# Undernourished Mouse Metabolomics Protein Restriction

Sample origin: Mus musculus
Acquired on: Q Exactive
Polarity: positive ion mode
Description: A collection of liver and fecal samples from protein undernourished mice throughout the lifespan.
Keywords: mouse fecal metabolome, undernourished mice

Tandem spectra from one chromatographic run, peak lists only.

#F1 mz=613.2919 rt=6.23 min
mass:
81.0711 105.0715 126.0239 145.1032 157.1035 159.1192 183.1193 185.1353 199.1513 208.0671 209.1357 227.1463 319.2465 337.2571 462.2739 480.2846 498.2954 516.3062
Relative:
9 10 65 9 11 12 9 10 13 12 23 15 18 35 100 56 41 17

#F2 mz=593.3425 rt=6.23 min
mass:
124.0776 136.0777 138.0935 164.0730 180.1046 303.1747 343.1696 344.1773 468.2553 593.3420
Relative:
22 5 5 5 100 58 6 7 8 4

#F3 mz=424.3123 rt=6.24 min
mass:
81.0710 93.0712 95.0870 105.0715 107.0871 119.0873 143.0877 145.1033 157.1031 159.1193 197.1352 199.1511 211.1511 335.2420 353.2523 371.2629 389.2732 407.2833
Relative:
8 8 13 11 8 9 8 12 10 10 9 9 8 12 67 100 39 9

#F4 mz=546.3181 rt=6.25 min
mass:
81.0711 93.0714 95.0872 97.1027 105.0715 107.0871 109.1028 119.0872 133.1029 145.1035 157.1036 159.1191 171.1195 269.1939 395.2998 413.3108 448.3487 466.3595
Relative:
6 5 7 7 6 7 6 6 5 10 6 10 5 6 36 100 5 56

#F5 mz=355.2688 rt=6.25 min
mass:
55.0553 81.0711 91.0557 93.0714 95.0869 105.0715 107.0872 109.1027 119.0875 131.0875 133.1033 145.1035 147.1186 157.1037 159.1194 161.1346 213.1669 355.2682
Relative:
8 15 8 17 15 18 19 8 13 9 12 13 9 8 14 10 8 100

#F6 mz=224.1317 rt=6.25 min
mass:
58.0662 60.0818 79.0554 91.0557 93.0713 95.0505 105.0465 113.9656 119.0510 121.0667 155.9769 159.9717 165.0572 200.9755 224.1315
Relative:
15 7 24 21 81 3 5 8 8 30 5 7 44 4 100

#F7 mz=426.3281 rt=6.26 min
mass:
81.0711 93.0713 95.0870 105.0715 107.0871 109.1029 119.0873 121.1031 133.1032 145.1035 147.1190 159.1192 161.1352 199.1513 213.1671 247.1727 355.2680 373.2787
Relative:
9 8 9 13 14 5 14 8 14 11 13 13 8 5 9 6 87 100

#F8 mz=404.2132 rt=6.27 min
mass:
69.0346 83.0504 85.0298 93.0713 105.0715 121.0667 129.0566 147.0675
Relative:
16 5 4 21 100 43 5 5

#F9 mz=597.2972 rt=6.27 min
mass:
81.0712 95.0870 105.0714 107.0871 119.0873 121.1032 126.0239 133.1032 147.1192 175.1505 180.1046 181.1082 201.1668 208.0664 215.1831 339.2728 464.2896 482.3000
Relative:
7 9 7 10 9 9 47 8 8 7 48 9 14 9 9 10 100 16

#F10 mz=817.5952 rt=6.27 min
mass:
81.0712 93.0715 95.0869 105.0714 107.0873 119.0873 133.1031 145.1034 147.1191 157.1033 159.1192 161.1347 199.1513 213.1674 337.2568 355.2682 373.2789 391.2882
Relative:
13 10 13 11 16 11 12 12 14 6 15 10 7 7 8 87 100 7

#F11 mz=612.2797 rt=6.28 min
mass:
126.0239 157.1035 208.0674 209.1358 227.1462 335.2412 336.2445 460.2578 461.2627 462.2728 478.2693 479.2722 496.2799 497.2797 514.2903 515.2949 531.3167 532.3200
Relative:
100 14 25 13 12 25 29 21 25 17 48 69 12 15 28 38 12 14

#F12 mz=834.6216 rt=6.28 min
mass:
95.0869 119.0875 126.0238 133.1032 145.1034 147.1196 159.1190 209.1352 213.1671 319.2471 337.2573 355.2680 373.2789 391.2890 426.3274 462.2724 498.2951 533.3298
Relative:
10 11 25 11 11 12 11 10 13 10 23 61 100 17 19 32 15 10

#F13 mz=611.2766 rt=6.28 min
mass:
95.0870 126.0239 157.1039 183.1199 199.1514 208.0670 209.1352 227.1464 235.1512 253.1624 317.2310 335.2418 353.2515 460.2582 478.2694 496.2799 514.2913 531.3176
Relative:
9 74 12 12 9 23 13 16 12 9 18 56 10 40 100 25 67 17

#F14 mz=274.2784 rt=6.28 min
mass:
55.0554 57.0710 60.0455 67.0553 69.0708 70.0662 71.0866 81.0711 83.0868 88.0770 95.0871 102.0930 106.0878 109.1029 226.2558 238.2562 256.2673 274.2780
Relative:
4 9 25 4 3 11 3 4 2 12 4 3 7 2 4 2 24 100

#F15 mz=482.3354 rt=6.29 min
mass:
75.0275 81.0711 92.0542 93.0713 95.0867 107.0872 149.0984 152.0733 159.1192 189.1299 209.1359 289.1577 301.1596 319.2463 337.2584 428.3039 429.3055 446.3156
Relative:
100 9 20 9 9 10 14 10 9 9 8 12 15 9 14 50 8 32

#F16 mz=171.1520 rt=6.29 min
mass:
55.0553 72.0455 83.0867 89.0722 111.0820 171.1517
Relative:
17 100 26 88 4 94

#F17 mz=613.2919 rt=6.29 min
mass:
105.0715 107.0871 119.0873 126.0239 157.1033 159.1191 185.1354 199.1511 208.0669 209.1358 213.1670 227.1466 319.2467 337.2574 462.2737 480.2847 498.2953 516.3066
Relative:
10 10 10 70 10 12 9 13 16 22 12 18 19 37 100 54 42 19

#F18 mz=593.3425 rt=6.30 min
mass:
120.0826 124.0775 136.0777 138.0933 164.0730 180.1046 303.1747 343.1704 344.1765 468.2559
Relative:
4 22 5 6 5 100 55 6 7 7

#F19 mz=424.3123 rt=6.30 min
mass:
81.0710 91.0554 93.0713 95.0869 105.0714 107.0871 119.0872 143.0880 145.1032 157.1033 159.1192 171.1193 199.1515 211.1512 335.2412 353.2520 371.2629 389.2734
Relative:
9 8 11 9 10 10 10 9 13 11 10 8 8 8 19 70 100 39

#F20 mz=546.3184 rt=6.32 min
mass:
81.0712 95.0869 97.1027 105.0715 107.0872 109.1028 119.0873 121.1030 133.1035 145.1034 157.1039 159.1190 197.1359 253.1987 269.1943 395.2996 413.3109 466.3601
Relative:
8 9 7 9 11 6 8 6 6 12 6 13 7 6 6 36 100 50

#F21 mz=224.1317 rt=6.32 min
mass:
58.0662 60.0819 77.0394 79.0554 91.0556 93.0713 95.0506 105.0463 113.9655 119.0510 121.0667 141.9608 155.9771 159.9716 165.0571 200.9758 224.1314
Relative:
12 9 3 22 16 61 6 4 7 9 23 4 5 4 43 3 100

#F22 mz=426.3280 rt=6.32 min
mass:
81.0711 93.0712 95.0869 105.0716 107.0871 119.0874 121.1029 131.0878 133.1032 145.1033 147.1192 159.1192 161.1348 185.1354 213.1668 247.1730 355.2680 373.2787
Relative:
8 8 10 11 15 12 7 7 12 13 15 12 10 7 9 7 89 100

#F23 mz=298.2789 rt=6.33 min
mass:
55.0554 56.0506 67.0553 69.0710 79.0554 81.0711 82.0662 83.0868 93.0714 95.0870 133.0670 134.0705 250.2571 262.2567 280.2675
Relative:
14 16 12 10 5 13 9 8 4 10 5 6 7 7 100

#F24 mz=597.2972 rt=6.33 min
mass:
81.0711 107.0871 109.1028 119.0872 121.1030 126.0239 133.1031 135.1187 147.1190 161.1349 175.1507 180.1046 201.1667 208.0668 215.1830 339.2730 464.2896 482.3003
Relative:
8 10 7 7 7 45 7 7 8 7 8 31 12 8 9 10 100 20

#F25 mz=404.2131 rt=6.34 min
mass:
69.0346 83.0506 85.0298 93.0713 105.0715 121.0667 129.0563 147.0671 267.1263
Relative:
15 4 5 19 100 39 4 4 5

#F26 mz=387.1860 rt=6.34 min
mass:
70.0662 93.0713 105.0715 115.0883 121.0666
Relative:
15 5 100 17 8

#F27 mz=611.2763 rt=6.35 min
mass:
126.0239 157.1037 183.1193 199.1510 208.0670 209.1356 225.1662 227.1463 235.1510 253.1621 317.2309 335.2414 353.2528 460.2580 478.2693 496.2803 514.2911 531.3182
Relative:
81 15 9 9 19 11 9 15 13 13 19 55 12 44 100 28 67 20

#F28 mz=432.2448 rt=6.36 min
mass:
69.0346 81.0711 83.0503 91.0556 93.0712 95.0870 105.0715 107.0873 111.0456 119.0874 121.0667 129.0556 133.0670 133.1031 134.0701 135.0824 147.0677 387.1867
Relative:
14 6 5 6 10 5 100 22 6 81 25 5 26 5 9 25 5 8

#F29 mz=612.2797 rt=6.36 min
mass:
126.0239 157.1041 199.1514 208.0663 209.1358 227.1465 335.2420 336.2458 460.2587 461.2618 462.2738 478.2691 479.2720 480.2843 496.2786 497.2846 514.2924 515.2941
Relative:
100 12 15 22 16 17 27 28 23 27 25 44 59 23 13 17 24 36

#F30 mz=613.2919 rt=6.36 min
mass:
81.0711 105.0716 107.0871 126.0239 145.1033 157.1035 159.1192 199.1514 208.0668 209.1357 213.1671 227.1465 319.2467 337.2573 462.2739 480.2849 498.2958 516.3066
Relative:
10 12 11 67 11 12 11 13 13 21 10 15 18 35 100 64 47 18

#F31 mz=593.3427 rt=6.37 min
mass:
124.0776 136.0777 138.0933 164.0732 180.1046 303.1747 343.1710 344.1772 468.2559
Relative:
22 6 5 6 100 54 7 9 7

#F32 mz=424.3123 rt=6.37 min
mass:
81.0711 93.0713 95.0869 107.0873 119.0872 143.0876 145.1035 147.1187 157.1037 159.1192 171.1197 211.1518 213.1666 335.2408 353.2521 371.2633 389.2736 407.2844
Relative:
10 11 12 10 11 9 10 11 9 16 8 9 9 17 82 100 46 10

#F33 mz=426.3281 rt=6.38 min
mass:
81.0710 93.0713 95.0870 105.0715 107.0872 119.0874 121.1030 131.0875 133.1032 145.1035 147.1190 159.1193 161.1350 213.1668 247.1736 337.2590 355.2680 373.2788
Relative:
8 7 8 12 12 11 7 6 10 9 11 10 10 9 6 6 83 100

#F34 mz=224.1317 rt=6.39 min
mass:
58.0662 60.0819 72.9382 79.0553 91.0556 93.0713 95.0505 105.0461 113.9655 119.0510 121.0666 141.9609 155.9773 159.9718 165.0571 177.9591 200.9761 224.1314
Relative:
14 8 3 21 18 70 5 5 11 9 22 3 6 5 39 4 4 100

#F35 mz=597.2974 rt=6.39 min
mass:
81.0711 93.0714 95.0871 107.0872 121.1031 126.0239 133.1032 135.1188 159.1193 161.1349 175.1503 180.1046 201.1671 208.0672 215.1829 339.2731 464.2896 482.3008
Relative:
8 6 7 7 6 37 7 7 6 6 6 26 10 7 8 9 100 17

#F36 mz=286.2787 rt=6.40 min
mass:
55.0553 56.0506 57.0710 67.0553 69.0710 79.0554 81.0711 82.0664 83.0869 93.0712 95.0870 238.2565 250.2565 268.2673
Relative:
13 17 8 12 9 6 9 5 8 5 7 11 7 100

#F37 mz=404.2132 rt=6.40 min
mass:
57.0346 69.0347 93.0713 105.0715 121.0667 129.0565 147.0672 267.1254
Relative:
4 14 20 100 42 6 5 5

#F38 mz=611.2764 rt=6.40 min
mass:
126.0239 157.1035 183.1192 185.1355 199.1509 208.0672 209.1353 227.1466 235.1515 253.1626 317.2312 335.2417 353.2526 460.2576 478.2690 496.2805 514.2906 531.3175
Relative:
71 14 11 9 10 20 11 12 14 12 16 52 11 41 100 30 64 17

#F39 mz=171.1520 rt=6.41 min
mass:
55.0553 72.0455 83.0868 89.0722 100.1132 171.1517
Relative:
21 94 30 90 6 100

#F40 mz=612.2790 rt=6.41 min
mass:
126.0238 157.1036 208.0671 209.1357 227.1464 335.2420 336.2453 337.2576 460.2575 461.2611 462.2747 478.2703 479.2725 480.2835 496.2796 497.2820 514.2900 515.2944
Relative:
100 11 22 12 16 29 30 12 17 18 19 45 56 13 13 17 30 36

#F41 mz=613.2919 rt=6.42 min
mass:
105.0715 107.0871 126.0239 145.1032 157.1036 159.1191 185.1348 199.1514 208.0672 209.1356 213.1668 227.1466 319.2463 337.2571 462.2737 480.2845 498.2953 516.3058
Relative:
10 12 70 9 12 13 10 12 13 19 10 15 20 35 100 58 43 18

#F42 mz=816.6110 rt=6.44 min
mass:
81.0711 95.0869 105.0713 107.0870 119.0875 133.1032 145.1033 147.1190 149.1347 159.1190 199.1508 213.1674 309.2621 337.2574 355.2681 373.2788 391.2895 426.3274
Relative:
9 10 11 13 11 11 28 14 12 13 8 13 36 12 72 100 67 19

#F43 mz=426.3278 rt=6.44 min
mass:
81.0711 93.0714 95.0869 105.0714 107.0871 119.0873 121.1030 133.1031 145.1033 147.1190 159.1192 161.1350 185.1352 199.1512 213.1668 247.1731 355.2680 373.2787
Relative:
9 9 11 13 14 14 8 13 12 17 13 10 6 7 9 7 84 100

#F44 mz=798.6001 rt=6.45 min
mass:
81.0711 95.0870 107.0872 121.1031 145.1034 147.1191 149.1348 159.1192 161.1349 199.1511 201.1667 213.1667 215.1829 309.2620 337.2573 355.2681 373.2787 391.2897
Relative:
6 7 8 5 32 8 11 6 6 8 8 7 8 49 12 33 40 100

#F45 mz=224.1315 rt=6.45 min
mass:
58.0662 60.0819 72.9383 79.0554 91.0556 93.0713 95.0504 105.0461 113.9653 119.0512 121.0666 141.9606 155.9770 159.9716 165.0570 177.9586 200.9743 224.1314
Relative:
15 8 3 19 17 65 5 4 10 6 24 6 3 8 40 3 3 100

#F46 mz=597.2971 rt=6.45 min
mass:
81.0711 93.0713 95.0871 105.0717 107.0871 119.0874 126.0239 135.1188 147.1192 149.1346 161.1351 180.1045 201.1669 208.0669 215.1827 339.2729 464.2898 482.3000
Relative:
7 7 7 6 8 7 41 6 8 7 6 19 10 6 8 8 100 18

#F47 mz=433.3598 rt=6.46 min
mass:
55.0553 57.0710 67.0553 69.0710 71.0866 79.0554 81.0711 83.0867 93.0713 95.0870 105.0715 107.0872 109.1028 121.1030 135.1189 343.3045 361.3152 379.3260
Relative:
31 64 56 30 22 30 84 30 47 70 18 30 31 32 21 18 100 87

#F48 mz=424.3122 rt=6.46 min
mass:
81.0712 95.0870 105.0714 107.0871 119.0877 121.1031 131.0873 145.1035 157.1033 159.1190 185.1352 199.1507 335.2419 353.2521 371.2627 389.2736 407.2845 424.3114
Relative:
17 14 11 9 12 9 10 10 17 20 13 8 16 75 100 43 8 9

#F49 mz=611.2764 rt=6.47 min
mass:
126.0239 157.1035 183.1198 185.1358 199.1513 208.0672 209.1360 227.1460 235.1516 253.1622 317.2305 335.2419 353.2518 460.2581 478.2693 496.2793 514.2905 531.3189
Relative:
80 12 14 9 12 21 13 14 11 11 19 52 14 43 100 29 66 22

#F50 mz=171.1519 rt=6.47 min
mass:
55.0553 72.0455 83.0868 89.0723 171.1518
Relative:
19 100 25 80 89

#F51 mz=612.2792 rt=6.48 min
mass:
95.0870 126.0239 199.1510 208.0672 209.1356 227.1462 317.2302 335.2417 336.2460 460.2631 461.2600 478.2690 479.2725 496.2806 497.2823 514.2912 515.2940 532.3211
Relative:
13 100 12 19 13 13 17 42 42 17 31 56 71 14 26 36 38 13

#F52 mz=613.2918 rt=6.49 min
mass:
81.0711 105.0716 126.0239 145.1036 157.1038 159.1193 185.1352 199.1512 208.0670 209.1356 213.1670 227.1466 319.2467 337.2574 462.2738 480.2850 498.2955 516.3068
Relative:
10 11 74 11 11 13 12 15 12 24 11 16 22 39 100 55 44 19

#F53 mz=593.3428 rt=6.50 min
mass:
120.0822 124.0776 136.0775 138.0934 164.0731 180.1046 303.1747 343.1692 344.1780 468.2545
Relative:
4 20 5 6 4 100 52 7 9 7

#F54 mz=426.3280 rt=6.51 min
mass:
81.0711 93.0713 95.0870 105.0715 107.0872 119.0874 121.1031 131.0876 133.1033 145.1033 147.1192 159.1193 161.1350 199.1510 213.1670 247.1734 355.2682 373.2788
Relative:
9 8 11 12 16 15 7 6 11 13 14 13 9 6 9 7 85 100

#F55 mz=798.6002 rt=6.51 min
mass:
81.0711 95.0870 107.0870 119.0875 121.1026 145.1034 147.1190 149.1349 161.1351 199.1516 213.1669 215.1832 309.2623 327.2727 337.2582 355.2679 373.2787 391.2900
Relative:
6 5 8 7 6 26 8 9 6 8 7 6 43 5 9 31 38 100

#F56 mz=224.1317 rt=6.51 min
mass:
58.0662 60.0818 79.0554 91.0555 93.0713 95.0506 97.9701 105.0463 113.9656 119.0508 121.0667 131.9762 141.9609 155.9773 159.9715 165.0572 200.9756 224.1315
Relative:
17 9 21 20 71 6 4 4 14 8 25 3 5 7 10 40 5 100

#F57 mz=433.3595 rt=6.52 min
mass:
55.0554 57.0710 67.0553 69.0710 71.0866 79.0554 81.0711 83.0868 93.0713 95.0870 105.0715 107.0873 109.1029 121.1031 135.1189 149.1346 361.3151 379.3263
Relative:
32 73 54 34 38 31 72 27 44 66 31 31 31 31 24 19 100 95

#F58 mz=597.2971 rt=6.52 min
mass:
81.0711 95.0870 107.0872 119.0873 121.1031 126.0239 133.1033 147.1192 149.1347 159.1195 161.1349 180.1046 201.1668 208.0672 215.1823 339.2732 464.2897 482.3002
Relative:
8 7 10 8 8 42 7 8 7 6 7 18 11 8 9 9 100 18

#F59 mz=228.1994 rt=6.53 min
mass:
55.0553 57.0710 67.0553 69.0711 81.0711 83.0867 95.0870 97.1026 109.1030 116.9536 118.9694 119.0872 119.9769 133.1033 163.9675 175.1508 193.1617 228.1990
Relative:
45 13 55 31 67 42 100 23 58 12 30 12 45 12 30 53 28 18

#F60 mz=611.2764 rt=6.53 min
mass:
126.0239 157.1034 183.1200 185.1358 199.1512 208.0669 209.1356 227.1462 235.1518 253.1621 317.2310 335.2416 353.2526 460.2582 478.2690 496.2801 514.2905 531.3167
Relative:
89 14 14 9 11 24 17 19 15 9 17 65 14 43 100 31 65 15

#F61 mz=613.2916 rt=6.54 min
mass:
95.0870 107.0872 119.0874 126.0239 145.1034 157.1035 159.1193 199.1513 208.0670 209.1357 213.1670 227.1467 319.2469 337.2574 462.2738 480.2845 498.2954 516.3062
Relative:
10 11 10 70 11 11 12 14 16 19 11 15 19 37 100 58 43 20

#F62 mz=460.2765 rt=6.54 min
mass:
69.0346 107.0872 119.0874 135.0825 415.2170
Relative:
6 15 100 21 8

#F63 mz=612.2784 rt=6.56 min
mass:
126.0239 157.1033 199.1519 208.0670 209.1352 335.2420 336.2452 460.2588 461.2613 462.2731 478.2686 479.2730 480.2836 496.2830 497.2812 514.2910 515.2935 532.3209
Relative:
100 11 13 23 13 26 32 19 30 12 46 65 17 17 22 33 41 10

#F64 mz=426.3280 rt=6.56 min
mass:
81.0711 93.0713 95.0869 105.0714 107.0871 119.0873 121.1032 133.1033 145.1034 147.1190 159.1193 161.1351 185.1349 213.1668 247.1724 337.2575 355.2680 373.2788
Relative:
8 10 10 12 14 12 8 13 10 12 11 9 6 9 7 7 87 100

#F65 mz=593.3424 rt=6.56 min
mass:
124.0776 138.0934 164.0729 180.1046 303.1748 343.1702 344.1767 468.2551 593.3439
Relative:
23 6 5 100 52 6 9 7 4

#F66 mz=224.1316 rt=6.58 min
mass:
56.9433 58.0662 60.0820 79.0554 91.0556 93.0713 95.0505 97.9703 103.0559 113.9655 119.0510 121.0666 141.9610 155.9770 159.9718 165.0571 200.9758 224.1314
Relative:
4 13 8 24 19 67 5 5 4 17 8 26 5 6 8 37 5 100

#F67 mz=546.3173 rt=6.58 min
mass:
81.0714 86.0978 95.0868 105.0713 107.0870 119.0874 132.1040 133.1032 135.0826 145.1031 147.1186 159.1194 173.1347 211.1508 395.3005 413.3107 431.3209 466.3595
Relative:
7 21 10 7 16 100 8 9 18 8 6 7 5 6 28 82 6 26

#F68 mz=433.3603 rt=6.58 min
mass:
57.0710 69.0346 91.0556 107.0871 108.0905 119.0874 120.0907 135.0825 136.0859 361.3149 379.3260 416.2212
Relative:
5 11 6 25 11 100 55 29 15 5 4 7

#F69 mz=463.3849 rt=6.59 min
mass:
81.0712 93.0713 95.0871 105.0715 109.1030 119.0872 120.0908 121.1030 149.0984 174.1066 175.1146 189.1302 203.1455 409.3512 427.3642
Relative:
10 7 6 5 5 12 5 7 100 4 13 58 11 4 8

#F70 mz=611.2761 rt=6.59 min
mass:
126.0239 157.1039 183.1195 197.1355 208.0669 209.1361 225.1678 227.1464 235.1514 253.1628 317.2307 335.2418 353.2526 460.2581 478.2690 496.2799 514.2910 531.3173
Relative:
80 11 12 10 25 13 10 15 11 11 18 54 12 44 100 28 54 20

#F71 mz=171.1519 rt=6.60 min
mass:
55.0553 72.0455 83.0867 89.0723 171.1517
Relative:
24 100 31 81 99

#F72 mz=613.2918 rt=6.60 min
mass:
105.0715 107.0872 126.0239 145.1033 157.1036 159.1191 185.1351 199.1512 208.0668 209.1355 213.1667 227.1464 319.2463 337.2574 462.2739 480.2845 498.2954 516.3060
Relative:
9 10 66 9 11 9 10 14 14 22 12 17 21 36 100 58 45 20

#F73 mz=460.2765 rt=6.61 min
mass:
69.0346 107.0871 119.0874 135.0825 281.1424 415.2174
Relative:
5 15 100 22 4 8

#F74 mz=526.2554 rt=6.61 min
mass:
69.0709 81.0712 93.0715 95.0867 107.0867 109.1026 123.1185 126.0239 149.0983 151.0777 154.0650 165.0937 169.0883 182.0602 189.1307 197.0839 237.1149 427.3649
Relative:
5 14 8 12 6 7 9 12 22 9 7 7 6 6 19 100 7 9
